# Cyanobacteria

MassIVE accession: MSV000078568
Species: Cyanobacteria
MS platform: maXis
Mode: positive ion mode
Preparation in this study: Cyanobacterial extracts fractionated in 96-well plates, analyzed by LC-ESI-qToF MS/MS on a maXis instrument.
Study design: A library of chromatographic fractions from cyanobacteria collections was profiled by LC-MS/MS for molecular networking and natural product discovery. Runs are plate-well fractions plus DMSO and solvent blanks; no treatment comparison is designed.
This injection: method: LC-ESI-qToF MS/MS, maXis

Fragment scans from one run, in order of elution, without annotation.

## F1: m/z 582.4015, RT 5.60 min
strong (>30%): 236.1255 279.1826 469.1912 515.3194 516.3185
medium (5-30%): 265.1676 295.1260 409.1631 523.2613 542.9456

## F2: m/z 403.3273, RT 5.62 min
strong (>30%): 179.0669 219.0960 220.1044 274.1511 275.1567 315.1524 385.2364
medium (5-30%): 316.1583 386.2468 401.2263

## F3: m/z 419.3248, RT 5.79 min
strong (>30%): 219.0974
medium (5-30%): 178.0936 179.0694 194.0871 220.1016 247.1305 273.1444 331.1473 383.2206 384.2207

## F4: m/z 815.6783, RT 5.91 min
strong (>30%): 419.2383
medium (5-30%): 179.0655 211.9390 219.0970 220.1030 281.2618 331.1413 416.2282 420.2373 441.2199

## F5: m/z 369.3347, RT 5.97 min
strong (>30%): 71.8989 223.0647 223.1292 224.1390 249.1361 298.9332 319.2590 320.1806 331.1775 341.2415

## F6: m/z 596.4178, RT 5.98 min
strong (>30%): 155.0859 157.0250 214.1448 236.1256 237.1222 385.1606 390.1801 393.1617 536.2849 538.2903

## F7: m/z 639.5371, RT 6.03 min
strong (>30%): 156.9532 179.1011 247.0618 259.0757 261.1491 359.1888 426.0431 479.5304 505.1714 559.2238

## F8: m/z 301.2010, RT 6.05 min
strong (>30%): 127.0738 128.0629 143.9977 145.1075 147.1117 162.0576 180.0502 201.1600 258.2899 281.0661

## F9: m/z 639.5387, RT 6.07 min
strong (>30%): 164.9455 179.1270 273.1338 351.2507 499.2379 504.2261 510.7717 542.2175 542.8757 553.2925

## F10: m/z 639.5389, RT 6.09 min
strong (>30%): 130.9730 239.0901 319.1878 347.1785 349.1541 524.2040 556.4486 612.6960 636.8608 637.2877

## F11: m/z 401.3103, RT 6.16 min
strong (>30%): 272.1365 313.1414 314.1428
medium (5-30%): 219.1016 229.1206 232.1067 274.1486 315.1467 385.2339 399.2122

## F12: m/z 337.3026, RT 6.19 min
strong (>30%): 235.1310
medium (5-30%): 166.1905 194.2348 236.1294 252.9932 279.2288 297.2626 319.2209 320.2229 335.1233

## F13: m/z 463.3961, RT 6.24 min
strong (>30%): 148.1199 158.1043 199.0940 217.1627 261.1066 320.6546 375.2000 423.2737 423.8348 461.0091

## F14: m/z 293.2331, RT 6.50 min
strong (>30%): 161.9041 171.1122 181.0449 201.1666 211.0429 217.0876 221.9557 242.9472 274.8349 291.1979

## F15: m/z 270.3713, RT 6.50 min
strong (>30%): 98.9749 114.0919 129.0500 131.0859 141.1259 185.9876 188.0779 193.0476 202.1020 246.0934

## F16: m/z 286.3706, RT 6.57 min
strong (>30%): 112.0224 114.0940 205.0351 220.0592 237.1136 241.1912 241.9153 258.1510 269.3233 284.1337

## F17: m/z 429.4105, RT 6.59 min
strong (>30%): 156.0401 159.1154 190.0945 226.1766 226.9599 296.1979 359.2168 384.9776 391.8474 393.6753

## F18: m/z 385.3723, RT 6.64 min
strong (>30%): 148.1233 171.1458 174.1504 230.0615 241.0459 243.0554 271.3189 307.8982 361.8861 370.8300

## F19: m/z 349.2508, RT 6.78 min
strong (>30%): 141.9713 162.9747 239.8769 247.0812 265.1399 305.1221 309.1946 319.1715 333.2065 347.2537

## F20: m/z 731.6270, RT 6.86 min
strong (>30%): 377.2291
medium (5-30%): 378.2309 379.2311

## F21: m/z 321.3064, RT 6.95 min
strong (>30%): 49.9154 95.0857 160.9636 168.0697 181.0139 211.2281 260.1118 282.1280 311.1866 319.2231

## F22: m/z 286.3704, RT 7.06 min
strong (>30%): 55.9508 155.1042 244.1300 268.2988 270.1694 284.2991 284.3307
medium (5-30%): 192.8923 218.1029 246.9021

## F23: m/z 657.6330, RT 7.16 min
strong (>30%): 152.1052 249.1467 309.2011 322.1325 419.1163 479.3158 495.0985 505.8727 527.3075 621.2629

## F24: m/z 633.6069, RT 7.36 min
strong (>30%): 319.2232 320.2281
medium (5-30%): 137.0560 158.0678 169.1626 219.0594 321.2446 335.2616 337.2381 573.9779

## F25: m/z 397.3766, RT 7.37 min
strong (>30%): 223.1290 224.1353 319.2223
medium (5-30%): 225.0196 279.1541 320.2247 321.2345 394.7474 394.7879 395.2725

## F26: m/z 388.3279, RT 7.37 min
strong (>30%): 119.0810 147.0787 150.0989 151.0733 176.1097 191.0972 194.1198 225.1420 235.0187 320.7368

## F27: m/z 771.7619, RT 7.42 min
strong (>30%): 397.2922
medium (5-30%): 156.0429 225.1426 227.9550 295.1957 325.1689 371.1744 398.2910 477.6619 654.2654

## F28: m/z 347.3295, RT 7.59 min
strong (>30%): 110.1073 154.9951 235.1254 288.9132 289.2109 306.1335 310.8734 314.1452 323.0039 328.9541

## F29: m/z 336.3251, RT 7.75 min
strong (>30%): 224.1255
medium (5-30%): 135.0040 151.1492 183.0837 214.1531 235.1278 237.1315 275.0422 315.2043 327.0907

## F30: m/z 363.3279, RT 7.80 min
strong (>30%): 275.1606
medium (5-30%): 110.0335 175.1056 223.1281 234.1561 276.1660 286.3092 345.2388 346.2493 361.2344

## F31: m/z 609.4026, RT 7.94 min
strong (>30%): 173.0071 226.9523 336.1145 477.2268 485.2255 518.2199 521.2140 521.2565 531.2291 550.2543

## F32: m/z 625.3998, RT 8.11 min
strong (>30%): 451.2132 466.2357 493.2579 503.2361 521.2528 537.2524 538.2614 539.2590 565.2426 623.2600

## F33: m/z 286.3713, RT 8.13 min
strong (>30%): 137.1303 139.9270 184.8867 202.8688 206.1617 243.2319 284.2536 284.2929 284.3308

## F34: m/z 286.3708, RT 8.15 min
strong (>30%): 220.9318 243.2247 267.2591 274.2306 284.3197
medium (5-30%): 125.1302 138.9330 218.9381 226.2240 265.0610

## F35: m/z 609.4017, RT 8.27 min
strong (>30%): 477.2286 503.2426 531.2418 532.2456 549.2534 550.2576 559.2305 560.2354 591.2609 606.3929

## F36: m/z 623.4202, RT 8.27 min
strong (>30%): 477.2309 505.2509 515.2401 533.2440 550.2560 551.2586 559.2319 561.2384 606.2780
medium (5-30%): 521.2620

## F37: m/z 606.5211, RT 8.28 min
strong (>30%): 531.2355 559.2318 591.2608
medium (5-30%): 263.1270 486.2094 548.2438 549.2542 560.2402 577.2390 581.2737

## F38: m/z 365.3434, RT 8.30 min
strong (>30%): 263.1591
medium (5-30%): 149.0905 193.1189 222.1539 237.1408 251.1629 262.1475 264.1621 334.1103 347.2524

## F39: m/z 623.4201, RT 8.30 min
strong (>30%): 486.2046 503.2434 515.2443 522.2160 549.2477 550.2556 551.2639 559.2257 560.2333 577.2443

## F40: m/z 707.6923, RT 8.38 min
strong (>30%): 365.2649 366.2701
medium (5-30%): 123.0378 177.1223 195.1297 230.8367 235.1288 263.1679 278.9710 367.2676

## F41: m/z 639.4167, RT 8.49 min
strong (>30%): 226.9498 407.2117 465.2237 493.2743 494.2681 521.2510 523.2313 539.2572 548.2360 565.2424

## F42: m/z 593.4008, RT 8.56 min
strong (>30%): 381.2624 447.2262 459.2135 473.2359 505.2251 533.2536 534.2624 591.2534 591.3638 591.8723

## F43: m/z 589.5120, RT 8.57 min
strong (>30%): 461.2379 505.2269 533.2518
medium (5-30%): 199.0752 387.9637 447.2216 460.2189 492.2481 518.8425 533.3304

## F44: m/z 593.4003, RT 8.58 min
strong (>30%): 461.2291 533.2527
medium (5-30%): 446.2221 447.2234 460.2247 505.2251 506.2660 519.2255 534.2637 591.3640

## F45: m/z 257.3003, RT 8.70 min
strong (>30%): 121.1018 131.1033 135.1174 141.1288 153.1258 201.0997 201.1804 218.9102 236.1197 253.7869

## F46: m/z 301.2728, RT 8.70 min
strong (>30%): 239.2431 240.2368 258.2476 276.2596
medium (5-30%): 212.1264 257.1459 259.2642 272.2391 275.2574 278.1220

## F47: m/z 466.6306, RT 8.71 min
strong (>30%): 201.0461 205.1215 242.2871 277.7371 383.1504 400.4824 408.8454 441.2407 463.3063 464.3152

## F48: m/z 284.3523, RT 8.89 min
strong (>30%): 81.0382 102.0922 143.1386 149.1312 156.8825 157.1269 243.9110 246.0978 247.2387 265.9291

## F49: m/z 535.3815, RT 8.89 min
strong (>30%): 186.0863 435.2514 436.2455 447.2150 462.2343 474.2776 507.2705
medium (5-30%): 263.1260 448.2291 506.2335

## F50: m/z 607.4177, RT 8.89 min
strong (>30%): 433.2347 447.2076 461.2361 533.2559 535.2701 536.2741
medium (5-30%): 317.1459 474.8282 579.2955 604.4229

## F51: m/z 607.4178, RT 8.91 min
strong (>30%): 460.2345 533.2540 534.2552 535.2710 536.2725
medium (5-30%): 434.2418 447.2193 448.2224 489.2589 507.2727

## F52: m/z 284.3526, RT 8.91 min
strong (>30%): 102.0903 116.1060 151.1431 158.0389 163.1509 186.1788 218.9166 243.8801 268.2957 282.2834

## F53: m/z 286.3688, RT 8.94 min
strong (>30%): 284.2922
medium (5-30%): 75.9070 156.1906 174.0310 207.1279 220.9363 252.1669 268.2974 269.2926 270.1849

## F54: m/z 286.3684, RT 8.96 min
strong (>30%): 89.0356 143.9586 181.9153 193.2142 220.9357 231.1764 255.1169 271.1106 274.1238 284.2946

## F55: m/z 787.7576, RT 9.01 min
strong (>30%): 143.1430 226.9503 371.2379 495.2815 553.2816 562.2352 608.8420 716.3950 724.4127 786.1153

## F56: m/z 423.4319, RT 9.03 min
strong (>30%): 235.1315 263.8457 288.9145 313.2091 326.1715 331.2554 332.2014 356.9112 371.1994 390.2449

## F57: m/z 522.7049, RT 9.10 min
strong (>30%): 184.8891 235.1205 274.1565 284.9033 330.8645 409.7387 413.2631 442.8260 460.0989 520.5840

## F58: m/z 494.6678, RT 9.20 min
strong (>30%): 95.0433 186.1538 226.9522 226.9765 238.2804 240.2721 257.2606 288.9164 466.0303 492.5484

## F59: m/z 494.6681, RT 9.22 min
strong (>30%): 145.0998 181.1161 226.9512 270.3245 288.9196 356.9114 357.1370 362.9330 368.8071 376.0929

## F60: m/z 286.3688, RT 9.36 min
strong (>30%): 138.9713 185.0042 220.9307 230.8767 253.9070 264.8909 268.3012 277.2097 284.2888 284.3336

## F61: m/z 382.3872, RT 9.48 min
strong (>30%): 137.0517 137.1286 268.1330 271.2083 285.1683 320.1644 325.6682 339.3524 352.8656 355.3373

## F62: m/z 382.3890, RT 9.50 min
strong (>30%): 201.1893 244.9397 253.1935 319.0647 323.0621 358.8721 366.3207 367.3307 377.9700 380.2912

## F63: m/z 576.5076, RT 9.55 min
strong (>30%): 158.9776 226.9469 241.1267 292.2386 304.9029 315.7531 444.8628 505.2421 562.3896 573.4040

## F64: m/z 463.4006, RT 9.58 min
strong (>30%): 226.9541 242.2791 262.1571 337.6932 359.0001 416.2328 418.7254 423.3182 434.8495 441.3453

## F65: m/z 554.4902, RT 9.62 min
strong (>30%): 199.0640 226.1046 226.9493 240.9037 377.2227 426.3581 518.8498 531.4097 543.3828 552.3920

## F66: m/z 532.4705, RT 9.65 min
strong (>30%): 266.2906 395.2241 497.8067 522.3731 522.4504 528.9481 529.4655 529.5341 529.8960 530.3834

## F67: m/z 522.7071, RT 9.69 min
strong (>30%): 159.1103 184.8851 185.8896 320.2632 320.8738 388.8455 456.8396 489.1599 489.2920 520.5841

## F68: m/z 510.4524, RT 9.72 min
strong (>30%): 508.5789
medium (5-30%): 158.9562 306.8955 374.8777 442.8652 444.8690 445.8703 455.1803 479.1330 508.3018

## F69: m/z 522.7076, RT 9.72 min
strong (>30%): 184.8906 188.9714 208.9463 291.1508 312.8281 388.8449 488.5006 519.3495 520.2842 520.5693

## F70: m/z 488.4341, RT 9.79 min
strong (>30%): 135.0547 236.1255 276.1569 364.9379 377.3062 378.3101 477.3462 477.8361 478.8598 479.4217

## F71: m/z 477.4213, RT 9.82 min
strong (>30%): 153.0511 179.1739 238.2277 362.8835 416.0221 457.7532 457.9832 474.8219 475.3173 475.8068

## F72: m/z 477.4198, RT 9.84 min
strong (>30%): 149.0673 158.9641 300.3746 318.8160 351.6925 381.7441 402.4629 431.8504 475.2381 475.3183

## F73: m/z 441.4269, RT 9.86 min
strong (>30%): 143.9773 149.0819 226.9487 242.0052 262.9085 288.9309 321.1797 329.2403 371.1527 439.0972

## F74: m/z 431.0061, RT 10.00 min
strong (>30%): 158.9618 226.9497
medium (5-30%): 136.0487 216.1115 267.0020 294.9227 320.8682 320.8968 349.1651 391.2835

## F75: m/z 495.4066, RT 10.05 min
strong (>30%): 156.8812 158.9615 226.9547 270.3135 288.9277 294.9405 330.8334 347.2415 362.9188 492.5643

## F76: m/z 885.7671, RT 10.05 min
strong (>30%): 413.2639 495.2972 496.2994
medium (5-30%): 301.1387 362.9273 494.5640 495.5619 496.5629 497.3049
weak (<5%): 414.2647

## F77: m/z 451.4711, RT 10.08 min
strong (>30%): 413.2621
medium (5-30%): 184.8869 210.1109 345.9377 359.2557 372.0226 413.3338 414.2694 433.2605 449.2418

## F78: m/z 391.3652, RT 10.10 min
strong (>30%): 109.1010 149.0210 167.0322
medium (5-30%): 121.0301 150.0221 153.0535 279.1962 297.1912 367.3041 389.2497

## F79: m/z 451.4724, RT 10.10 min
strong (>30%): 141.0190 158.9644 226.9518 301.1428 316.1762 371.1626 404.8240 410.1994 413.2623 414.2680

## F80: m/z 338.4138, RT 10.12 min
strong (>30%): 121.0981 254.2484 303.3041 321.3143
medium (5-30%): 100.0743 123.1158 163.1437 198.1864 226.2152 268.2596

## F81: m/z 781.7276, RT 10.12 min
strong (>30%): 391.2792 413.2630 414.2674
medium (5-30%): 226.9504 263.0945 301.1384 392.2819 653.3748 695.6774 779.5540

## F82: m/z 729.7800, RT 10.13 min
strong (>30%): 391.2791
medium (5-30%): 226.9505 227.2367 391.1942 392.2827 430.9083 445.2635 571.4374 686.4428 727.4821

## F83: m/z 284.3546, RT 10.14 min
strong (>30%): 111.1307 127.9554 137.1349 165.0230 206.9682 210.9844 243.8809 266.2844 269.8845 282.2983

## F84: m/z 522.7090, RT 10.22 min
strong (>30%): 184.8838 185.8866 194.1823 254.1370 301.1395 320.8600 337.3738 388.8467 402.7448 520.5883

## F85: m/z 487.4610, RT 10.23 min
strong (>30%): 178.1596 182.1905 216.9175 224.1574 265.2003 362.9501 445.7722 485.3406 485.3853 485.4774

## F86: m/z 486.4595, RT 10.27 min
strong (>30%): 143.0303 173.1169 214.0830 216.9198 226.9494 305.2877 374.2317 393.3073 450.2332 484.4958

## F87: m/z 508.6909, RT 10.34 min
strong (>30%): 226.9514 256.2627 306.8939 315.8120 421.2077 441.3294 443.2170 468.3501 492.5526 505.3422

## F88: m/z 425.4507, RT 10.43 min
strong (>30%): 139.1490 143.0518 144.9792 149.1300 159.9623 220.9344 233.1551 250.0642 326.9035 412.3794

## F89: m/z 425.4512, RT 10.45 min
strong (>30%): 157.0461 188.0967 218.9150 226.9525 233.2223 246.8648 289.9631 291.9082 386.2242 423.7734

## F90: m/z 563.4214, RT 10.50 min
strong (>30%): 158.9657 226.9501 294.9387 362.9263 430.9099 433.1985 461.2308 535.3089 536.3204 561.3863

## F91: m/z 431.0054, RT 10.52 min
strong (>30%): 226.9492
medium (5-30%): 90.9741 158.9613 184.8864 195.0681 250.8736 252.8740 311.3366 320.8603 429.3234

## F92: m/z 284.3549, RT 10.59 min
strong (>30%): 95.0835 96.0797 123.1126 127.1463 183.9733 185.1006 214.9955 239.1553 243.8836 266.2808

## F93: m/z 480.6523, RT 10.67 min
strong (>30%): 158.9601 170.8157 228.2710 256.2987 317.1374 353.1494 441.3042 442.3004 476.2451 478.5510

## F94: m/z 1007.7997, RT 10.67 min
strong (>30%): 939.5992 940.6007
medium (5-30%): 158.9626 226.9492 324.2221 362.9301 629.2204 939.2372 941.6067 942.6026

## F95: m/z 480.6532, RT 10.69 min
strong (>30%): 219.1734 226.9457 229.7640 243.9619 256.2979 317.1505 350.3340 353.3951 442.3043 459.2173

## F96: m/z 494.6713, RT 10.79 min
strong (>30%): 226.9488 492.5509
medium (5-30%): 158.9591 189.0474 223.2317 242.2833 270.3117 271.3224 362.9223 442.2581

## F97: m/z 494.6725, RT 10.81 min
strong (>30%): 226.9518 362.9222
medium (5-30%): 158.9611 237.1133 242.2826 288.9236 294.9353 430.9181 455.3228 492.5493

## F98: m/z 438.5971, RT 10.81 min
strong (>30%): 214.2567 270.3158 314.9149 315.1587 322.8648 357.1443 393.8963 404.8090 427.6866 436.9346

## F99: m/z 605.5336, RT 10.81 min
strong (>30%): 180.0669 200.9501 208.0609 225.0744 335.2577 381.1482 493.2755 545.3670 546.3776 603.4055

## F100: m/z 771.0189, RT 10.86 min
strong (>30%): 158.9633 226.9491
medium (5-30%): 218.9262 227.9556 286.1659 362.9290 430.9134 498.9029 566.8881 567.8943
